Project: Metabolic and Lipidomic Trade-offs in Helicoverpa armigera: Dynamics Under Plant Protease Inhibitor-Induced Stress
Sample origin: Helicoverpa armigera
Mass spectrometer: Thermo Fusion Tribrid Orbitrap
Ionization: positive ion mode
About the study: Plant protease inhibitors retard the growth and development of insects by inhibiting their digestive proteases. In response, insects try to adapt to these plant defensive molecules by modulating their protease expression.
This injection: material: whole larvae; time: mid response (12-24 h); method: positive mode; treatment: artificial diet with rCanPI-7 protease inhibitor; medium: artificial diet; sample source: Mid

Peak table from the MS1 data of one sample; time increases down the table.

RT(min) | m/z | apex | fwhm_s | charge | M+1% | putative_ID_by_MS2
10.74 | 661.527 | 1.8e7 | 12 | 1 | 36 |
10.74 | 796.592 | 2.0e6 | 12 | 1 | 52 |
10.74 | 805.053 | 1.8e6 | 17 | 1 | 24 |
10.74 | 492.477 | 1.6e6 | 12 | 1 | 40 |
10.77 | 804.551 | 5.6e7 | 12 | 1 | 49 |
10.77 | 744.553 | 3.6e7 | 17 | 1 | 45 | C41H78NO8P [M+H]+
10.77 | 532.436 | 1.0e7 | 21 | 1 | 36 | C33H58NO4+
10.77 | 652.551 | 8.5e6 | 16 | 1 | 38 |
10.77 | 808.584 | 5.9e6 | 16 | 1 | 49 |
10.77 | 728.523 | 4.0e6 | 16 | 1 | 40 |
10.77 | 1194.818 | 3.6e6 | 12 | 1 | 91 |
10.77 | 626.535 | 2.9e6 | 16 | 1 | 42 | C37H72NO6+
10.77 | 766.536 | 2.4e6 | 11 | 1 | 38 | C41H78NNaO8P+
10.77 | 690.507 | 2.1e6 | 14 | 1 | 54 |
10.77 | 510.488 | 2.0e6 | 12 | 1 | 32 |
10.77 | 1195.331 | 1.7e6 | 9 | 2 | 194 |
10.77 | 657.506 | 1.6e6 | 9 | 1 | 48 |
10.80 | 486.394 | 4.7e6 | 17 | 1 | 36 | C31H52NO3+
10.80 | 778.536 | 3.0e6 | 12 | 1 | 49 |
10.80 | 534.488 | 2.3e6 | 12 | 1 | 25 |
10.80 | 872.537 | 1.8e6 | 11 | 1 | 47 |
10.80 | 606.509 | 1.8e6 | 14 | 1 | 38 |
10.80 | 820.526 | 1.7e6 | 12 | 1 | 56 |
10.80 | 532.469 | 1.2e6 | 9 | 1 | 32 |
10.80 | 469.367 | 1.2e6 | 17 | 1 | 39 |
10.83 | 540.535 | 1.5e8 | 12 | 1 | 37 | C34H70NO3+
10.83 | 770.569 | 2.5e7 | 16 | 1 | 51 | C43H81NO8P+
10.83 | 594.509 | 7.4e6 | 28 | 1 | 41 | C36H68NO5+
10.83 | 577.482 | 3.9e6 | 38 | 1 | 46 |
10.83 | 792.550 | 1.9e6 | 9 | - | - | C43H80NO8P [M+Na]+
10.83 | 563.503 | 1.7e6 | 12 | 1 | 45 |
10.83 | 599.464 | 1.6e6 | 11 | 1 | 51 |
10.86 | 724.528 | 2.9e6 | 14 | 1 | 38 | C41H74NO7P [M+H]+
10.89 | 738.504 | 8.4e6 | 10 | 1 | 41 | C39H74NO8P [M+Na]+
10.89 | 788.542 | 3.1e6 | 16 | 1 | 45 |
10.89 | 566.550 | 2.8e6 | 12 | 1 | 34 |
10.92 | 716.522 | 2.6e8 | 10 | 1 | 42 | C39H75NO8P+
10.92 | 725.556 | 3.2e6 | 12 | 1 | 47 |
10.92 | 706.538 | 2.5e6 | 12 | 1 | 40 |
10.92 | 575.503 | 1.5e6 | 16 | 1 | 39 |
10.92 | 703.539 | 1.4e6 | 14 | 1 | 49 |
10.92 | 804.612 | 1.3e6 | 9 | 1 | 53 |
10.95 | 703.575 | 1.8e8 | 12 | 1 | 42 |
10.95 | 724.572 | 2.4e6 | 14 | 1 | 45 |
10.98 | 742.538 | 2.4e8 | 12 | 1 | 45 | C41H77NO8P+
10.98 | 764.520 | 5.5e6 | 12 | 1 | 44 | C41H76NO8P [M+Na]+
11.01 | 732.554 | 3.3e7 | 12 | 1 | 45 |
11.01 | 733.585 | 3.6e6 | 14 | 1 | 48 |
11.03 | 715.575 | 4.4e6 | 14 | 1 | 40 |
11.06 | 745.585 | 1.4e7 | 14 | 1 | 44 |
11.06 | 780.552 | 1.2e7 | 31 | 1 | 50 |
11.06 | 759.531 | 3.0e6 | 15 | - | - |
11.06 | 628.551 | 1.9e6 | 7 | 1 | 29 |
11.06 | 769.559 | 1.8e6 | 20 | - | - |
11.06 | 601.519 | 1.4e6 | 14 | - | - | C39H70O5 [M+H-H2O]+
11.06 | 758.633 | 1.3e6 | 20 | - | - |
11.09 | 758.569 | 9.7e8 | 19 | 1 | 48 | C42H81NO8P+
11.15 | 632.524 | 4.2e6 | 10 | 1 | 41 | C39H70NO5+
11.15 | 768.554 | 2.2e6 | 19 | - | - |
11.18 | 785.630 | 2.3e6 | 26 | - | - |
11.18 | 758.602 | 2.1e6 | 14 | - | - |
11.18 | 654.566 | 1.9e6 | 17 | 1 | 37 |
11.18 | 783.071 | 1.5e6 | 20 | - | - |
11.18 | 784.518 | 1.5e6 | 22 | - | - |
11.20 | 784.585 | 1.1e9 | 24 | 1 | 48 |
11.20 | 687.543 | 2.2e6 | 15 | 1 | 32 |
11.20 | 518.493 | 2.0e6 | 14 | 1 | 43 | C34H65NO3 [M+H-H2O]+
11.20 | 808.571 | 1.8e6 | 27 | - | - |
11.26 | 784.628 | 4.7e6 | 24 | - | - |
11.26 | 784.652 | 1.5e6 | 17 | 1 | 45 |
11.26 | 784.507 | 1.2e6 | 10 | - | - |
11.29 | 730.538 | 9.8e6 | 14 | 1 | 39 | C40H77NO8P+
11.29 | 784.552 | 7.0e6 | 19 | 1 | 54 |
11.29 | 788.596 | 5.2e6 | 19 | 1 | 16 |
11.29 | 784.640 | 2.1e6 | 19 | - | - |
11.29 | 1174.858 | 1.7e6 | 17 | - | - |
11.29 | 798.608 | 1.3e6 | 15 | - | - |
11.29 | 785.532 | 1.2e6 | 19 | - | - |
11.32 | 705.592 | 3.6e6 | 17 | 1 | 68 |
11.32 | 807.069 | 1.3e6 | 17 | - | - |
11.35 | 806.566 | 1.9e7 | 26 | 1 | 49 |
11.35 | 795.575 | 1.6e6 | 20 | 2 | 96 |
11.35 | 471.383 | 1.4e6 | 21 | - | - |
11.37 | 810.600 | 1.8e7 | 19 | 1 | 50 | C46H84NO8P [M+H]+
11.40 | 488.409 | 3.9e6 | 22 | 1 | 38 |
11.43 | 747.573 | 5.3e6 | 14 | 1 | 28 |
11.43 | 741.523 | 1.2e6 | 12 | - | - |
11.43 | 750.544 | 1.2e6 | 12 | 1 | 41 | C41H78NNaO7P+
11.46 | 718.538 | 5.8e7 | 10 | 1 | 44 | C39H77NO8P+
11.46 | 747.601 | 2.1e7 | 14 | 1 | 49 | C41H84N2O7P+
11.46 | 582.509 | 4.3e6 | 12 | 1 | 36 |
11.46 | 729.561 | 1.5e6 | 7 | - | - |
11.49 | 717.590 | 1.4e7 | 15 | 1 | 42 | C40H81N2O6P [M+H]+
11.49 | 520.508 | 5.2e6 | 14 | 1 | 36 |
11.49 | 561.488 | 1.6e6 | 15 | 1 | 37 | C36H65O4+
11.52 | 726.543 | 2.4e7 | 10 | 1 | 47 | C41H77NO7P+
11.52 | 689.559 | 1.2e7 | 10 | 1 | 39 |
11.52 | 538.519 | 1.0e7 | 14 | 1 | 31 |
11.52 | 562.519 | 6.8e6 | 10 | 1 | 34 |
11.52 | 752.559 | 5.3e6 | 10 | 1 | 38 |
11.52 | 728.603 | 2.3e6 | 10 | - | - |
11.52 | 751.572 | 2.3e6 | 10 | 1 | 40 | C41H81N2NaO6P+
11.55 | 729.590 | 8.8e7 | 10 | 1 | 47 |
11.55 | 759.598 | 3.6e6 | 15 | 1 | 55 |
11.57 | 744.553 | 2.2e8 | 14 | 1 | 45 |
11.57 | 634.540 | 1.7e8 | 10 | 1 | 41 |
11.57 | 772.585 | 5.6e7 | 15 | 1 | 49 | C43H82NO8P [M+H]+
11.57 | 608.524 | 7.4e6 | 17 | 1 | 35 |
11.57 | 337.273 | 2.5e6 | 8 | 1 | 16 |
11.57 | 578.514 | 1.3e6 | 15 | - | - |
11.60 | 639.495 | 8.5e6 | 12 | 1 | 41 |
11.60 | 770.569 | 8.1e6 | 14 | 1 | 48 | C43H81NO8P+
11.60 | 617.514 | 5.8e6 | 10 | 1 | 40 |
11.60 | 766.535 | 5.5e6 | 15 | 1 | 49 |
11.60 | 279.232 | 4.4e6 | 15 | - | - | C18H31O2+
11.60 | 599.503 | 1.9e6 | 10 | 1 | 43 |
11.60 | 752.602 | 1.6e6 | 12 | 1 | 66 |
11.63 | 729.563 | 6.3e6 | 13 | - | - |
11.63 | 490.458 | 1.8e6 | 12 | - | - |
11.66 | 490.425 | 1.3e9 | 13 | 1 | 34 | C31H56NO3+
11.66 | 473.399 | 5.3e8 | 13 | 1 | 34 |
11.66 | 962.817 | 1.9e8 | 10 | 1 | 69 |
11.66 | 207.102 | 2.5e6 | 10 | - | - |
11.66 | 495.380 | 2.5e6 | 9 | - | - |
11.66 | 511.354 | 1.9e6 | 9 | 1 | 40 | C31H52KO3+
11.69 | 568.566 | 1.1e8 | 8 | 1 | 40 | C36H74NO3+
11.69 | 490.446 | 6.9e6 | 12 | 1 | 14 |
11.69 | 518.456 | 6.2e6 | 13 | 1 | 41 |
11.69 | 517.436 | 3.1e6 | 10 | 1 | 32 |
11.69 | 490.453 | 3.1e6 | 12 | 1 | 32 |
11.69 | 473.415 | 2.9e6 | 10 | - | - |
11.69 | 491.406 | 2.6e6 | 12 | - | - |
11.69 | 490.392 | 1.6e6 | 8 | - | - |
11.69 | 473.425 | 1.5e6 | 12 | - | - |
11.69 | 794.565 | 1.4e6 | 24 | - | - |
11.71 | 798.600 | 2.6e6 | 20 | 1 | 58 | C45H84NO8P [M+H]+
11.71 | 749.617 | 2.6e6 | 14 | 1 | 47 |
11.77 | 734.569 | 8.1e6 | 15 | 1 | 48 |
11.77 | 594.582 | 7.1e6 | 12 | 1 | 41 | C38H76NO3+
11.83 | 1152.871 | 6.3e7 | 9 | 1 | 84 |
11.83 | 760.544 | 1.7e6 | 10 | - | - |
11.83 | 707.490 | 1.7e6 | 12 | 1 | 47 |
11.86 | 760.585 | 2.9e8 | 20 | 1 | 47 | C42H82NO8P [M+H]+
11.86 | 663.454 | 1.4e8 | 17 | 1 | 47 |
11.86 | 680.480 | 1.0e8 | 17 | 1 | 48 |
11.86 | 546.524 | 4.7e6 | 14 | 1 | 41 |
11.86 | 685.435 | 2.3e6 | 14 | 1 | 42 |
11.86 | 708.511 | 2.1e6 | 12 | 1 | 40 |
11.86 | 582.545 | 1.7e6 | 15 | 1 | 41 |
11.86 | 762.618 | 1.6e6 | 19 | 1 | 33 |
11.86 | 564.535 | 1.4e6 | 15 | 1 | 43 |
11.88 | 731.606 | 2.1e8 | 17 | 1 | 46 | C41H84N2O6P+
11.88 | 753.588 | 4.3e6 | 15 | 1 | 42 | C41H83N2NaO6P+
11.88 | 760.626 | 1.9e6 | 14 | - | - |
11.94 | 731.568 | 1.3e6 | 8 | 1 | 31 |
11.97 | 728.559 | 6.3e7 | 12 | 1 | 45 | C41H79NO7P+
12.00 | 786.601 | 9.5e8 | 22 | 1 | 48 | C44H85NO8P+
12.00 | 812.616 | 3.5e7 | 24 | 1 | 59 | C46H87NO8P+
12.00 | 773.617 | 1.0e7 | 17 | 1 | 45 |
12.00 | 743.606 | 4.0e6 | 17 | 1 | 36 | C42H84N2O6P+
12.00 | 761.618 | 3.2e6 | 17 | - | - |
12.00 | 750.541 | 2.0e6 | 16 | 1 | 40 |
12.03 | 610.540 | 6.7e7 | 12 | 1 | 41 |
12.03 | 786.558 | 6.0e6 | 17 | 1 | 41 |
12.03 | 787.560 | 2.8e6 | 19 | - | - |
12.03 | 575.503 | 2.6e6 | 11 | 1 | 47 | C37H68O5 [M+H-H2O]+
12.03 | 313.273 | 1.9e6 | 11 | 1 | 21 |
12.03 | 593.514 | 1.4e6 | 12 | 1 | 32 |
12.03 | 676.551 | 1.3e6 | 12 | 1 | 42 |
12.05 | 746.569 | 3.0e7 | 17 | 1 | 45 |
12.05 | 730.575 | 2.7e7 | 16 | 1 | 37 | C41H81NO7P+
12.05 | 786.567 | 5.3e6 | 12 | 1 | 46 |
12.05 | 601.519 | 4.0e6 | 16 | 1 | 40 |
12.05 | 615.496 | 3.5e6 | 21 | 1 | 30 |
12.05 | 337.273 | 2.7e6 | 17 | 1 | 21 | C21H37O3+
12.05 | 339.289 | 1.8e6 | 14 | 1 | 28 |
12.05 | 650.535 | 1.6e6 | 14 | 1 | 51 |
12.08 | 636.556 | 1.6e8 | 16 | 1 | 44 | C39H70O5 [M+NH4]+
12.08 | 619.529 | 3.9e6 | 14 | 1 | 40 |
12.08 | 584.561 | 2.2e6 | 16 | 1 | 42 |
12.14 | 641.511 | 6.4e6 | 26 | 1 | 41 | C39H70O5 [M+Na]+
12.14 | 590.550 | 3.8e6 | 17 | 1 | 39 |
12.14 | 780.651 | 2.7e6 | 12 | 1 | 50 |
12.14 | 596.561 | 1.3e6 | 12 | 1 | 35 |
12.17 | 566.550 | 2.3e7 | 14 | 1 | 42 |
12.17 | 548.540 | 9.2e6 | 14 | 1 | 42 |
12.17 | 754.574 | 7.0e6 | 16 | 1 | 45 | C43H81NO7P+
12.17 | 763.633 | 1.6e6 | 17 | 1 | 45 |
12.17 | 600.520 | 1.5e6 | 16 | - | - |
12.20 | 588.532 | 1.6e6 | 17 | - | - |
12.23 | 734.626 | 7.6e6 | 14 | 1 | 28 |
12.26 | 742.574 | 3.7e6 | 14 | 1 | 56 | C42H81NO7P+
12.26 | 748.585 | 1.6e6 | 14 | 1 | 56 |
12.29 | 774.601 | 3.3e7 | 16 | 1 | 46 |
12.29 | 775.632 | 2.0e7 | 17 | 1 | 49 |
12.29 | 808.582 | 1.9e7 | 29 | 1 | 47 |
12.29 | 624.556 | 3.0e6 | 17 | 1 | 41 | C38H74NO5+
12.29 | 796.582 | 1.5e6 | 14 | - | - |
12.29 | 876.570 | 1.3e6 | 14 | 1 | 46 |
12.37 | 745.622 | 2.7e7 | 19 | 1 | 47 | C42H85N2O6P [M+H]+
12.37 | 788.633 | 2.4e6 | 16 | - | - |
12.40 | 1160.003 | 5.5e6 | 7 | 1 | 69 |
12.40 | 604.566 | 1.8e6 | 11 | 1 | 46 |
12.40 | 565.566 | 1.8e6 | 14 | 1 | 55 |
12.40 | 744.590 | 1.7e6 | 16 | - | - |
12.40 | 592.530 | 1.4e6 | 16 | 1 | 43 |
12.40 | 657.506 | 1.2e6 | 9 | 1 | 40 |
12.43 | 652.551 | 1.8e7 | 12 | 1 | 42 |
12.43 | 586.540 | 7.7e6 | 11 | 1 | 42 | C35H68O5 [M+NH4]+
12.43 | 591.496 | 6.4e6 | 11 | 1 | 39 |
12.43 | 551.503 | 5.6e6 | 12 | 1 | 37 |
12.43 | 610.577 | 3.9e6 | 14 | 1 | 42 | C38H76NO4+
12.43 | 293.247 | 3.3e6 | 14 | 1 | 24 | C19H33O2+
12.43 | 592.566 | 2.7e6 | 12 | 1 | 33 |
12.46 | 596.597 | 4.2e7 | 12 | 1 | 42 | C38H78NO3+
12.46 | 1186.018 | 5.1e6 | 11 | 1 | 86 |
12.46 | 678.567 | 3.6e6 | 12 | 1 | 50 | C41H76NO6+
12.46 | 574.556 | 3.0e6 | 14 | 1 | 44 |
12.46 | 580.566 | 2.6e6 | 12 | 1 | 39 |
12.49 | 612.556 | 4.1e7 | 12 | 1 | 42 | C37H70O5 [M+NH4]+
12.49 | 757.621 | 1.7e7 | 21 | 1 | 44 | C43H85N2O6P [M+H]+
12.49 | 617.511 | 8.4e6 | 12 | 1 | 36 | C37H70NaO5+
12.49 | 577.519 | 2.8e6 | 14 | 1 | 36 | C37H70O5 [M+H-H2O]+
12.49 | 802.623 | 2.2e6 | 20 | - | - |
12.49 | 595.530 | 2.0e6 | 12 | 1 | 38 |
12.49 | 313.273 | 2.0e6 | 12 | - | - |
12.49 | 771.610 | 1.5e6 | 21 | - | - |
12.52 | 756.590 | 3.5e7 | 13 | 1 | 48 | C43H83NO7P+
12.52 | 732.590 | 4.7e6 | 14 | 1 | 42 |
12.52 | 339.289 | 4.0e6 | 13 | 1 | 18 | C21H39O3+
12.52 | 621.545 | 2.0e6 | 13 | 1 | 49 |
12.52 | 778.573 | 1.9e6 | 18 | 1 | 52 |
12.55 | 638.572 | 9.0e7 | 13 | 1 | 43 |
12.55 | 603.534 | 2.9e6 | 11 | 1 | 43 | C39H72O5 [M+H-H2O]+
12.55 | 782.667 | 2.4e6 | 11 | 1 | 65 |
12.58 | 800.616 | 1.5e7 | 20 | 1 | 51 | C45H86NO8P [M+H]+
12.58 | 643.527 | 9.0e6 | 16 | 1 | 45 |
12.58 | 622.613 | 7.8e6 | 14 | 1 | 43 | C40H80NO3+
12.58 | 928.760 | 6.2e6 | 16 | 1 | 63 |
12.58 | 664.587 | 4.7e6 | 13 | 1 | 42 | C41H74O5 [M+NH4]+
12.58 | 777.649 | 3.9e6 | 16 | 1 | 45 |
12.58 | 770.606 | 2.8e6 | 23 | - | - |
12.58 | 926.744 | 1.2e6 | 14 | 1 | 67 |
12.61 | 758.606 | 2.2e7 | 14 | 1 | 44 | C43H85NO7P+
12.61 | 612.592 | 3.0e6 | 14 | 1 | 44 |
12.61 | 747.638 | 3.0e6 | 16 | 1 | 53 |
12.61 | 789.643 | 1.6e6 | 9 | - | - |
12.67 | 628.551 | 3.4e6 | 16 | 1 | 40 | C37H74NO6+
12.67 | 618.582 | 2.9e6 | 11 | 1 | 44 |
12.67 | 780.589 | 1.4e6 | 16 | 1 | 54 | C43H84NNaO7P+
12.70 | 788.616 | 2.5e8 | 18 | 1 | 47 | C44H86NO8P [M+H]+
12.70 | 762.601 | 1.5e7 | 18 | 1 | 47 | C42H84NO8P [M+H]+
12.70 | 594.582 | 6.2e6 | 11 | 1 | 36 |
12.70 | 935.731 | 2.6e6 | 43 | 1 | 66 |
12.70 | 790.648 | 2.2e6 | 14 | - | - |
12.70 | 624.592 | 1.5e6 | 11 | 1 | 39 |
12.70 | 576.571 | 1.4e6 | 13 | 1 | 57 |
12.73 | 801.647 | 5.4e6 | 18 | 1 | 48 |
12.79 | 810.598 | 1.2e7 | 16 | 1 | 52 | C44H86NNaO8P+
12.82 | 759.637 | 4.5e7 | 16 | 1 | 46 | C43H87N2O6P [M+H]+
12.82 | 772.621 | 9.1e6 | 20 | 1 | 45 | C44H87NO7P+
12.82 | 781.620 | 3.6e6 | 11 | 1 | 51 | C43H87N2O6P [M+Na]+
12.82 | 878.586 | 2.0e6 | 16 | 1 | 43 |
12.88 | 840.647 | 5.1e6 | 20 | 1 | 52 |
12.88 | 696.592 | 4.5e6 | 13 | 1 | 49 |
12.88 | 654.567 | 2.5e6 | 13 | 1 | 38 | C39H72O6 [M+NH4]+
12.88 | 836.614 | 1.6e6 | 39 | 1 | 53 |
12.88 | 771.637 | 1.3e6 | 20 | 1 | 44 | C44H88N2O6P+
12.91 | 619.527 | 1.0e7 | 17 | 1 | 41 |
12.91 | 930.775 | 9.3e6 | 24 | 1 | 66 |
12.91 | 759.611 | 1.9e6 | 15 | - | - |
12.91 | 638.607 | 1.7e6 | 13 | 1 | 41 | C40H80NO4+
12.91 | 902.744 | 1.5e6 | 15 | 1 | 57 |
12.91 | 680.582 | 1.3e6 | 11 | 1 | 40 |
12.91 | 682.634 | 1.3e6 | 13 | 1 | 44 |
12.94 | 814.632 | 3.5e7 | 26 | 1 | 50 | C46H88NO8P [M+H]+
12.94 | 614.572 | 2.2e7 | 11 | 1 | 40 |
12.94 | 579.534 | 1.6e7 | 11 | 1 | 38 |
13.00 | 640.587 | 1.1e7 | 11 | 1 | 44 | C39H74O5 [M+NH4]+
13.00 | 904.760 | 6.7e6 | 17 | 1 | 61 |
13.03 | 932.790 | 1.3e7 | 17 | 1 | 63 | C57H106NO8+
13.03 | 937.746 | 5.0e6 | 30 | 1 | 60 |
13.03 | 913.768 | 4.1e6 | 11 | - | - |
13.03 | 645.543 | 2.3e6 | 15 | 1 | 47 |
13.03 | 909.715 | 2.1e6 | 23 | 1 | 55 |
13.03 | 760.621 | 2.1e6 | 15 | 1 | 43 |
13.06 | 761.649 | 5.6e6 | 35 | 1 | 47 |
13.06 | 666.603 | 4.8e6 | 13 | 1 | 47 | C41H76O5 [M+NH4]+
13.10 | 656.582 | 4.3e6 | 21 | 1 | 41 | C39H74O6 [M+NH4]+
13.10 | 640.624 | 1.2e6 | 15 | 1 | 46 | C40H82NO4+
13.13 | 624.629 | 1.0e7 | 17 | 1 | 45 |
13.22 | 910.749 | 1.1e7 | 15 | 1 | 61 | C57H100NO7+
13.22 | 803.664 | 5.0e6 | 19 | 1 | 47 |
13.22 | 915.705 | 3.1e6 | 11 | 1 | 55 |
13.22 | 884.734 | 2.4e6 | 17 | 1 | 53 |
13.25 | 802.632 | 5.6e6 | 15 | 1 | 52 | C45H89NO8P+
13.25 | 773.653 | 4.4e6 | 13 | 1 | 58 | C44H90N2O6P+
13.25 | 698.608 | 2.3e6 | 11 | 1 | 48 |
13.25 | 798.638 | 1.8e6 | 36 | 1 | 52 | C46H88NO7P [M+H]+
13.25 | 682.598 | 1.5e6 | 13 | 1 | 56 | C41H76O6 [M+NH4]+
13.25 | 647.435 | 1.2e6 | 9 | 1 | 51 |
13.29 | 647.460 | 2.0e8 | 11 | 1 | 47 |
13.29 | 911.731 | 4.1e6 | 15 | 1 | 53 |
13.29 | 939.761 | 3.9e6 | 11 | 1 | 52 |
13.29 | 913.746 | 2.8e6 | 11 | 1 | 52 |
13.29 | 894.725 | 1.3e6 | 13 | 1 | 27 |
13.32 | 814.671 | 3.5e7 | 12 | 1 | 59 |
13.32 | 906.776 | 8.1e6 | 17 | 1 | 58 | C55H104NO8+
13.32 | 934.808 | 6.1e6 | 16 | 1 | 60 |
13.32 | 785.654 | 4.9e6 | 16 | 1 | 46 |
13.32 | 908.792 | 4.7e6 | 13 | 1 | 64 |
13.32 | 880.763 | 1.2e6 | 13 | 1 | 69 |
13.35 | 872.735 | 1.7e6 | 14 | 1 | 60 |
13.38 | 642.604 | 8.6e6 | 10 | 1 | 45 |
13.38 | 607.567 | 5.4e6 | 10 | 1 | 41 |
13.38 | 647.558 | 4.2e6 | 13 | 1 | 45 |
13.38 | 834.719 | 1.3e6 | 17 | 1 | 57 |
13.41 | 860.735 | 1.0e7 | 13 | 1 | 60 |
13.41 | 865.690 | 1.8e6 | 13 | 1 | 58 |
13.41 | 668.620 | 1.2e6 | 13 | 1 | 44 | C41H78O5 [M+NH4]+
13.51 | 912.767 | 1.1e8 | 11 | 1 | 63 |
13.51 | 917.720 | 2.0e7 | 13 | 1 | 64 |
13.51 | 886.751 | 1.8e7 | 17 | 1 | 59 |
13.51 | 939.779 | 3.5e6 | 11 | 1 | 55 |
13.51 | 891.706 | 3.1e6 | 15 | 1 | 60 |
13.51 | 684.615 | 2.9e6 | 15 | 1 | 50 | C41H78O6 [M+NH4]+
13.51 | 694.635 | 1.5e6 | 11 | 1 | 54 | C43H84NO5+
13.51 | 933.695 | 1.3e6 | 13 | 1 | 65 |
13.54 | 269.226 | 2.8e6 | 13 | 1 | 22 |
13.57 | 699.596 | 1.7e6 | 13 | 1 | 43 |
13.60 | 874.751 | 4.1e6 | 15 | 1 | 61 |
13.60 | 900.766 | 1.4e6 | 17 | 1 | 59 |
13.70 | 787.670 | 2.9e6 | 20 | 1 | 64 |
13.70 | 867.706 | 2.5e6 | 13 | 1 | 61 |
13.73 | 836.735 | 2.6e6 | 13 | 1 | 57 |
13.76 | 919.736 | 2.2e7 | 18 | 1 | 63 |
13.76 | 893.721 | 1.4e7 | 15 | 1 | 63 |
13.76 | 862.751 | 1.2e7 | 16 | 1 | 59 |
13.76 | 816.649 | 9.5e6 | 22 | 1 | 52 | C46H90NO8P [M+H]+
13.76 | 884.736 | 1.5e6 | 13 | 1 | 45 |
13.76 | 782.645 | 1.4e6 | 11 | 1 | 61 |
13.76 | 871.740 | 1.4e6 | 11 | 1 | 58 |
13.79 | 914.782 | 1.8e8 | 15 | 1 | 63 |
13.79 | 888.766 | 1.2e8 | 13 | 1 | 60 | C55H102NO7+
13.79 | 941.793 | 4.8e6 | 16 | 1 | 59 |
13.79 | 935.711 | 1.2e6 | 16 | 1 | 58 |
13.85 | 812.656 | 3.8e7 | 13 | 1 | 60 |
13.85 | 795.630 | 2.7e6 | 11 | 1 | 59 |
13.88 | 876.767 | 4.1e6 | 16 | 1 | 60 |
13.88 | 817.612 | 2.2e6 | 11 | 1 | 59 |
13.88 | 892.740 | 1.5e6 | 13 | - | - | C57H98NO6+
13.91 | 800.654 | 2.3e6 | 25 | 1 | 45 |
13.91 | 712.646 | 1.7e6 | 15 | 1 | 51 | C43H82O6 [M+NH4]+
13.94 | 902.782 | 3.3e6 | 15 | 1 | 58 |
13.94 | 838.751 | 1.6e6 | 11 | 1 | 51 |
13.97 | 842.664 | 4.1e6 | 24 | 1 | 51 | C48H92NO8P [M+H]+
13.97 | 764.677 | 2.3e6 | 13 | 1 | 51 |
14.00 | 816.708 | 1.3e7 | 13 | 1 | 60 |
14.00 | 921.751 | 1.2e7 | 18 | 1 | 65 |
14.00 | 790.693 | 2.9e6 | 18 | 1 | 55 |
14.00 | 772.650 | 1.4e6 | 13 | 1 | 65 |
14.03 | 895.737 | 1.1e7 | 16 | 1 | 65 |
14.03 | 869.722 | 1.4e6 | 18 | 1 | 73 |
14.06 | 916.797 | 1.2e8 | 16 | 1 | 63 |
14.06 | 890.782 | 1.2e8 | 14 | 1 | 60 | C55H104NO7+
14.06 | 864.766 | 1.4e7 | 14 | 1 | 60 |
14.09 | 868.740 | 2.5e7 | 13 | 1 | 61 | C55H98NO6+
14.09 | 943.810 | 3.5e6 | 20 | 1 | 39 |
14.12 | 842.724 | 1.3e7 | 16 | 1 | 59 |
14.12 | 942.814 | 2.5e6 | 16 | - | - |
14.15 | 894.755 | 5.3e7 | 11 | 1 | 59 |
14.15 | 899.711 | 3.3e6 | 11 | 1 | 64 |
14.15 | 778.693 | 2.7e6 | 11 | 1 | 55 | C48H88O6 [M+NH4]+
14.15 | 873.695 | 1.4e6 | 13 | 1 | 68 |
14.18 | 830.724 | 1.1e7 | 13 | 1 | 55 |
14.18 | 904.798 | 3.6e6 | 16 | 1 | 60 |
14.18 | 878.782 | 2.5e6 | 14 | 1 | 63 |
14.18 | 672.597 | 1.2e6 | 11 | 1 | 43 |
14.21 | 882.756 | 7.9e6 | 11 | 1 | 62 | C56H96O6 [M+NH4]+
14.21 | 804.709 | 3.6e6 | 13 | 1 | 58 | C50H90O6 [M+NH4]+
14.21 | 666.640 | 1.4e6 | 14 | 1 | 48 |
14.24 | 897.751 | 3.9e6 | 5 | 1 | 60 |
14.24 | 766.693 | 2.8e6 | 9 | 1 | 53 | C47H88O6 [M+NH4]+
14.24 | 861.696 | 1.3e6 | 7 | 1 | 67 |
14.24 | 740.677 | 1.2e6 | 11 | 1 | 50 |
14.27 | 892.797 | 5.1e7 | 12 | 1 | 58 |
14.27 | 856.740 | 2.7e7 | 11 | 1 | 61 | C54H94O6 [M+NH4]+
14.27 | 792.709 | 2.3e7 | 9 | 1 | 55 |
14.27 | 866.782 | 7.5e6 | 12 | 1 | 64 |
14.27 | 849.695 | 5.3e6 | 9 | 1 | 57 |
14.30 | 844.740 | 1.8e8 | 14 | 1 | 60 | C53H94O6 [M+NH4]+
14.30 | 818.724 | 3.1e7 | 12 | 1 | 58 |
14.30 | 847.749 | 6.8e6 | 11 | - | - | C52H99N2O6+
14.30 | 862.751 | 1.8e6 | 12 | - | - |
14.30 | 875.711 | 1.7e6 | 17 | 1 | 71 |
14.33 | 870.756 | 1.6e8 | 14 | 1 | 58 |
14.33 | 918.813 | 6.1e7 | 16 | 1 | 65 | C57H104O7 [M+NH4]+
14.33 | 901.726 | 1.7e7 | 16 | 1 | 53 |
14.33 | 599.504 | 7.3e6 | 5 | 1 | 37 |
14.33 | 945.832 | 2.9e6 | 19 | - | - |
